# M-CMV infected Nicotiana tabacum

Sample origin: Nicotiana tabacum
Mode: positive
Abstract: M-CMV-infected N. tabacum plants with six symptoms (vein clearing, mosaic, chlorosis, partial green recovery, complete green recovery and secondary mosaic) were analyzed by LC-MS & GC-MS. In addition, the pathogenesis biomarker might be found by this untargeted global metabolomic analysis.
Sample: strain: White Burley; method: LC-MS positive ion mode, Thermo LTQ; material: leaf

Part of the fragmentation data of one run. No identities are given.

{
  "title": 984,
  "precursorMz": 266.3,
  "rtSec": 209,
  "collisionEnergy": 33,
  "Mz": [222.2, 223.2],
  "height": [100.00, 14.50]
}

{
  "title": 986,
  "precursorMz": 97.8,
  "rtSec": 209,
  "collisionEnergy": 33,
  "Mz": [54.8, 69.1, 97.9],
  "height": [1.65, 0.97, 100.00]
}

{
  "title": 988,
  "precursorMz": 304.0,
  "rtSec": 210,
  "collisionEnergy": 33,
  "Mz": [199.0, 271.2, 285.2, 286.0, 286.8],
  "height": [20.25, 3.93, 5.85, 5.37, 100.00]
}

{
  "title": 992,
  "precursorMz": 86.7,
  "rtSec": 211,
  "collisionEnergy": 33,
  "Mz": [57.0, 58.0, 59.0, 69.0, 70.0, 86.8],
  "height": [0.03, 0.13, 0.25, 0.50, 0.13, 100.00]
}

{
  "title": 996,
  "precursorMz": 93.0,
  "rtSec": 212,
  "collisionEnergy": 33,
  "Mz": [60.0, 74.0, 93.0],
  "height": [1.13, 0.56, 100.00]
}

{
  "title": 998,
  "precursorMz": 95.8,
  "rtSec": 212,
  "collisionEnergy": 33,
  "Mz": [67.0, 67.9, 95.9],
  "height": [0.49, 0.17, 100.00]
}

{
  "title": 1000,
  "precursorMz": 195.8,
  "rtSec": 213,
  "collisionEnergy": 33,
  "Mz": [163.2, 164.0, 177.0, 178.0, 181.8],
  "height": [28.37, 100.00, 3.79, 4.92, 5.40]
}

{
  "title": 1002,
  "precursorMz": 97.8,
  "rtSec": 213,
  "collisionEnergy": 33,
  "Mz": [55.0, 68.9, 78.9, 98.0],
  "height": [1.39, 1.53, 0.84, 100.00]
}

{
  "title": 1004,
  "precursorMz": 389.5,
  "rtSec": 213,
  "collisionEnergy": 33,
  "Mz": [312.4, 313.3, 314.3, 325.3, 326.3, 342.6, 343.3, 344.3, 371.3, 372.4],
  "height": [9.09, 100.00, 33.81, 43.36, 27.93, 3.81, 13.72, 9.63, 80.62, 46.39]
}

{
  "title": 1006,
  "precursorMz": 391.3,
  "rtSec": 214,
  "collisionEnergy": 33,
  "Mz": [148.9, 313.4, 314.3, 315.3, 325.3, 326.3, 327.3, 343.6, 344.4, 345.3, 372.4, 373.4],
  "height": [4.38, 38.31, 73.14, 10.94, 6.60, 45.39, 10.14, 3.28, 17.54, 3.56, 100.00, 22.08]
}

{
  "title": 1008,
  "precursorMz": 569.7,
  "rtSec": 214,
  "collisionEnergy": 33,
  "Mz": [177.0, 243.0, 260.1, 261.2, 373.2, 374.0, 444.4, 492.4, 494.8, 495.7, 504.2, 518.3, 519.5, 520.4, 521.4, 522.7, 523.6, 531.8, 543.4, 552.2, 553.1, 560.6],
  "height": [9.77, 15.38, 100.00, 10.93, 60.64, 9.43, 36.43, 8.48, 13.12, 7.79, 9.83, 6.44, 48.12, 27.69, 8.93, 12.15, 11.72, 14.37, 11.08, 49.00, 11.19, 8.07]
}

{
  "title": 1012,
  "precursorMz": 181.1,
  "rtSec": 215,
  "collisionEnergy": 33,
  "Mz": [133.0, 134.0, 135.0, 136.0, 162.0],
  "height": [51.32, 100.00, 35.18, 4.07, 3.48]
}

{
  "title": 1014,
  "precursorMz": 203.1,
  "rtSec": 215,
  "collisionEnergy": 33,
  "Mz": [159.0, 160.1, 184.2, 185.1, 203.2],
  "height": [100.00, 14.65, 3.57, 10.16, 3.42]
}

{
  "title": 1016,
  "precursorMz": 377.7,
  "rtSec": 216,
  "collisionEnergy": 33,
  "Mz": [196.1, 214.2, 226.3, 248.2, 313.3, 314.4, 315.4, 319.3, 329.4, 331.2, 332.4, 333.3, 334.3, 341.3, 343.2, 344.4, 345.3, 346.3, 358.6, 359.4, 360.3, 360.9],
  "height": [11.57, 10.51, 9.52, 61.33, 15.76, 14.55, 11.29, 10.11, 8.01, 9.70, 18.90, 100.00, 29.17, 13.00, 13.65, 17.21, 12.34, 13.71, 68.80, 69.58, 49.76, 8.06]
}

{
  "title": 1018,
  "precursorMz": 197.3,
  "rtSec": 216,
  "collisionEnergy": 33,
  "Mz": [100.1, 163.1, 164.0, 165.1, 166.1, 168.2, 178.9, 180.3, 181.1],
  "height": [12.07, 20.84, 18.95, 18.98, 10.81, 13.29, 13.32, 31.81, 100.00]
}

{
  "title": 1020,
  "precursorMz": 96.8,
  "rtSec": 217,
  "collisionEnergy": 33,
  "Mz": [95.8, 97.0],
  "height": [74.27, 100.00]
}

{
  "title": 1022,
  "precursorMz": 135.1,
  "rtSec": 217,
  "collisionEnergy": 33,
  "Mz": [89.0, 135.1],
  "height": [3.85, 100.00]
}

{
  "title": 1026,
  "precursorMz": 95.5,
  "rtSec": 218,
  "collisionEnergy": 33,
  "Mz": [94.9, 95.9],
  "height": [100.00, 74.22]
}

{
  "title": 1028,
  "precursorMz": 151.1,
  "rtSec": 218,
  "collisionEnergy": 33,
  "Mz": [122.1, 123.0, 124.0, 151.0],
  "height": [11.76, 100.00, 11.33, 34.06]
}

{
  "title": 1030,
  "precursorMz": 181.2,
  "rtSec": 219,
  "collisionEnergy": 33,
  "Mz": [133.0, 134.1, 135.0, 162.1, 163.1],
  "height": [64.16, 100.00, 27.17, 3.67, 3.72]
}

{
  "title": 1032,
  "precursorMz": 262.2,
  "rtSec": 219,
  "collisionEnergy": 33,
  "Mz": [200.2, 201.2, 244.2],
  "height": [100.00, 11.44, 12.76]
}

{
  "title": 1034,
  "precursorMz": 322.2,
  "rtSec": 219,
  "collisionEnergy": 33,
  "Mz": [305.3],
  "height": [100.00]
}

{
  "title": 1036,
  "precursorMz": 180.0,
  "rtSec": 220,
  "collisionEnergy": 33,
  "Mz": [132.0, 132.9, 134.0, 135.0, 151.0, 161.0, 162.0, 163.1],
  "height": [12.46, 88.23, 100.00, 17.68, 3.70, 6.12, 7.25, 21.47]
}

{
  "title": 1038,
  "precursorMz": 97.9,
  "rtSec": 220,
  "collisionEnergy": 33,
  "Mz": [68.9, 98.0],
  "height": [1.07, 100.00]
}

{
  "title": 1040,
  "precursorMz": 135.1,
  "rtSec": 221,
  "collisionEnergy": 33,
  "Mz": [88.9, 107.1, 135.0],
  "height": [31.03, 1.17, 100.00]
}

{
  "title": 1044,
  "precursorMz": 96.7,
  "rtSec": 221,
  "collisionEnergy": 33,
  "Mz": [95.9, 96.9],
  "height": [100.00, 90.38]
}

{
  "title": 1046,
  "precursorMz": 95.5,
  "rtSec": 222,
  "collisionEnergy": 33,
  "Mz": [94.9, 95.9],
  "height": [100.00, 99.71]
}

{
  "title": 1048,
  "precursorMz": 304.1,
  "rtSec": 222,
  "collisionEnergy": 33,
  "Mz": [199.2, 200.2, 218.2, 285.6, 286.3, 287.0],
  "height": [24.91, 35.25, 6.84, 8.66, 32.42, 100.00]
}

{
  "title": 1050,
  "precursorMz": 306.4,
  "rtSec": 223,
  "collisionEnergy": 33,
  "Mz": [244.3, 245.3, 287.4, 288.2],
  "height": [100.00, 15.75, 3.07, 6.50]
}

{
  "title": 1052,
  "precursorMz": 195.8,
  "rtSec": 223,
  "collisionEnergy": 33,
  "Mz": [162.9, 163.8, 177.1, 178.0, 179.1, 181.9],
  "height": [28.25, 100.00, 6.63, 6.41, 3.58, 3.91]
}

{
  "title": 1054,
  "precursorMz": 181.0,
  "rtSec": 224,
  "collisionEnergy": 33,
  "Mz": [132.0, 132.9, 134.0, 135.0, 162.0, 162.9],
  "height": [3.70, 64.45, 100.00, 19.63, 3.51, 16.53]
}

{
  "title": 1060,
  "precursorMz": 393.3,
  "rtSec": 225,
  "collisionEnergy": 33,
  "Mz": [149.1, 150.0, 167.1, 168.0, 185.1, 201.2, 203.1, 213.1, 231.2, 236.2, 261.1, 262.1, 273.2, 279.0, 280.2, 302.5, 303.3, 305.2, 333.1, 374.5, 375.4, 376.4],
  "height": [100.00, 54.35, 22.12, 13.27, 32.06, 10.33, 48.68, 10.51, 26.93, 29.64, 94.29, 23.73, 25.20, 15.87, 28.61, 10.89, 10.54, 11.53, 13.26, 26.98, 27.51, 15.75]
}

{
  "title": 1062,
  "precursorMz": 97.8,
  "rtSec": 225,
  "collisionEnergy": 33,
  "Mz": [69.0, 79.0, 97.9],
  "height": [2.35, 0.73, 100.00]
}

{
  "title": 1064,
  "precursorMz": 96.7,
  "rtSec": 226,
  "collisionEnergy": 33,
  "Mz": [95.9, 97.0],
  "height": [92.14, 100.00]
}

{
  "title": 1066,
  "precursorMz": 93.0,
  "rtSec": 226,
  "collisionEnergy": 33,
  "Mz": [60.8, 93.0],
  "height": [2.49, 100.00]
}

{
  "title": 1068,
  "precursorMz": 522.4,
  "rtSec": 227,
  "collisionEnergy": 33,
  "Mz": [192.0, 193.1, 227.2, 311.4, 313.3, 324.1, 328.1, 329.2, 330.2, 331.2, 458.3, 503.5, 504.4, 505.5],
  "height": [13.73, 4.67, 5.25, 3.17, 3.75, 3.77, 8.83, 100.00, 18.57, 6.93, 3.18, 18.04, 40.01, 22.95]
}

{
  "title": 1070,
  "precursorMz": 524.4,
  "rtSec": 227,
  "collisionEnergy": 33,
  "Mz": [192.1, 193.1, 194.2, 227.2, 313.3, 314.3, 325.4, 326.4, 329.2, 330.3, 331.2, 332.3, 458.5, 459.5, 461.4, 504.4, 505.4, 506.4, 507.4],
  "height": [10.60, 12.63, 3.39, 4.13, 4.37, 4.23, 4.27, 4.65, 100.00, 70.95, 16.06, 6.90, 5.21, 4.01, 3.06, 35.11, 66.41, 24.65, 4.27]
}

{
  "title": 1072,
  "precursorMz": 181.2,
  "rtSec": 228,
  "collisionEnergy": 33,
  "Mz": [131.9, 133.0, 134.0, 135.0, 161.9, 162.9],
  "height": [3.39, 58.20, 100.00, 27.37, 3.70, 10.34]
}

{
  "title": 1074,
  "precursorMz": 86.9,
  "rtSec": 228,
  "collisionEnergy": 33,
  "Mz": [69.0, 86.9],
  "height": [0.76, 100.00]
}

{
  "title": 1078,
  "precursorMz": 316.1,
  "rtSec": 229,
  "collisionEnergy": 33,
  "Mz": [245.2, 269.9, 271.2, 283.0, 284.1, 297.3, 298.7, 299.3],
  "height": [4.19, 3.82, 9.70, 5.47, 3.01, 6.04, 44.24, 100.00]
}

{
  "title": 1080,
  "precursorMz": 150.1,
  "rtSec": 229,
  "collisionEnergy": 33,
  "Mz": [122.0, 123.0, 130.0, 131.1, 132.0, 133.0, 147.9, 150.0],
  "height": [3.01, 4.29, 2.04, 13.51, 15.08, 2.92, 0.91, 100.00]
}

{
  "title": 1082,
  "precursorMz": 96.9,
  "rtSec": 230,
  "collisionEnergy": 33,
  "Mz": [68.8, 96.9],
  "height": [1.27, 100.00]
}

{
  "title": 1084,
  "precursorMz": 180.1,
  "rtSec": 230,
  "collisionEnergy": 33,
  "Mz": [132.0, 133.0, 134.0, 160.9, 163.0],
  "height": [4.76, 17.91, 15.37, 3.29, 100.00]
}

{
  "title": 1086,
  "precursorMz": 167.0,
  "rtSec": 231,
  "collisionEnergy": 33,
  "Mz": [119.9, 121.0, 134.9, 138.1, 139.0, 147.9, 148.9, 150.0, 152.8, 167.0],
  "height": [12.52, 26.76, 100.00, 6.95, 4.55, 7.09, 28.05, 44.65, 11.69, 3.87]
}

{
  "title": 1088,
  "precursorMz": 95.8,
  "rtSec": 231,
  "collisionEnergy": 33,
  "Mz": [95.0, 95.8],
  "height": [83.54, 100.00]
}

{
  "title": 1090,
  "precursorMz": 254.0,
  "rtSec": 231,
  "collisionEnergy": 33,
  "Mz": [149.1, 236.9],
  "height": [4.49, 100.00]
}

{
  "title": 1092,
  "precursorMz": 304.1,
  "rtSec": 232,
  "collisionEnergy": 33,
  "Mz": [166.1, 191.1, 199.1, 285.1, 286.1, 286.9],
  "height": [87.60, 10.36, 19.68, 11.49, 13.39, 100.00]
}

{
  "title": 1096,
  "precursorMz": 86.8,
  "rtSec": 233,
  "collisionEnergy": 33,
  "Mz": [69.0, 86.9],
  "height": [0.54, 100.00]
}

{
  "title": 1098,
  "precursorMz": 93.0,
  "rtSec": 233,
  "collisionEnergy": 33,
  "Mz": [61.0, 93.0],
  "height": [3.61, 100.00]
}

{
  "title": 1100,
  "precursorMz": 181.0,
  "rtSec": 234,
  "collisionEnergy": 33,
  "Mz": [132.1, 133.0, 134.0, 135.0, 148.9, 162.0, 163.0],
  "height": [3.91, 64.45, 100.00, 18.09, 3.41, 4.06, 22.89]
}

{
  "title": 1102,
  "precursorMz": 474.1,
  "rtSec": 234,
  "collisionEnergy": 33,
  "Mz": [163.0, 293.3, 297.3, 310.6, 311.3, 328.3, 384.4, 391.5, 392.6, 393.8, 412.6, 413.5, 414.5, 427.2, 450.9, 455.2, 456.5, 457.3, 458.5, 463.9, 464.5, 465.6],
  "height": [7.23, 8.29, 9.75, 9.65, 8.24, 54.25, 10.36, 7.14, 29.52, 12.22, 17.59, 25.68, 12.37, 17.75, 8.77, 28.12, 25.12, 100.00, 29.42, 7.12, 24.68, 7.66]
}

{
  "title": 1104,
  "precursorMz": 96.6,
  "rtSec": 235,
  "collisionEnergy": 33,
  "Mz": [68.9, 96.9],
  "height": [0.67, 100.00]
}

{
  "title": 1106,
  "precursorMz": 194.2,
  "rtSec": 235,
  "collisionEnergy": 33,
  "Mz": [165.2, 166.1, 167.1],
  "height": [4.88, 100.00, 15.05]
}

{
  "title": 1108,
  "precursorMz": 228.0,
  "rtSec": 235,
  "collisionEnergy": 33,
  "Mz": [210.9],
  "height": [100.00]
}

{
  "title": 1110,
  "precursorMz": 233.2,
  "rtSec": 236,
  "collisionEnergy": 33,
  "Mz": [87.8, 136.1, 149.1, 152.8, 156.1, 169.2, 170.2, 177.1, 186.0, 187.4, 188.2, 191.2, 197.1, 198.0, 200.1, 201.1, 202.2, 204.2, 214.1, 215.1, 216.0],
  "height": [3.56, 3.31, 6.56, 3.75, 3.01, 4.79, 3.20, 4.70, 6.37, 6.15, 6.08, 3.48, 12.13, 31.57, 6.53, 11.64, 4.72, 4.18, 28.03, 100.00, 28.12]
}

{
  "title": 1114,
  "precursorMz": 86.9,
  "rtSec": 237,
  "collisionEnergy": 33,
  "Mz": [69.0, 86.9],
  "height": [0.69, 100.00]
}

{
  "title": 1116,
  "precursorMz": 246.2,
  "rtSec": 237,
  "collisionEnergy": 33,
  "Mz": [176.0, 177.1],
  "height": [100.00, 12.35]
}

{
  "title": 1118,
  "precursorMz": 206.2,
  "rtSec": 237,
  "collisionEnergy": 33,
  "Mz": [189.0],
  "height": [100.00]
}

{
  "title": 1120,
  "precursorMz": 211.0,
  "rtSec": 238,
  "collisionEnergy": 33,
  "Mz": [136.8, 149.0, 151.1, 164.0, 167.0, 175.2, 177.8, 179.0, 192.1, 193.1, 194.1],
  "height": [3.46, 100.00, 3.18, 4.52, 5.27, 7.58, 42.53, 16.82, 20.86, 44.87, 5.98]
}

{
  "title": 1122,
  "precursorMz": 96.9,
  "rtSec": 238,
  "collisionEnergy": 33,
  "Mz": [55.0, 68.9, 96.9],
  "height": [0.67, 0.77, 100.00]
}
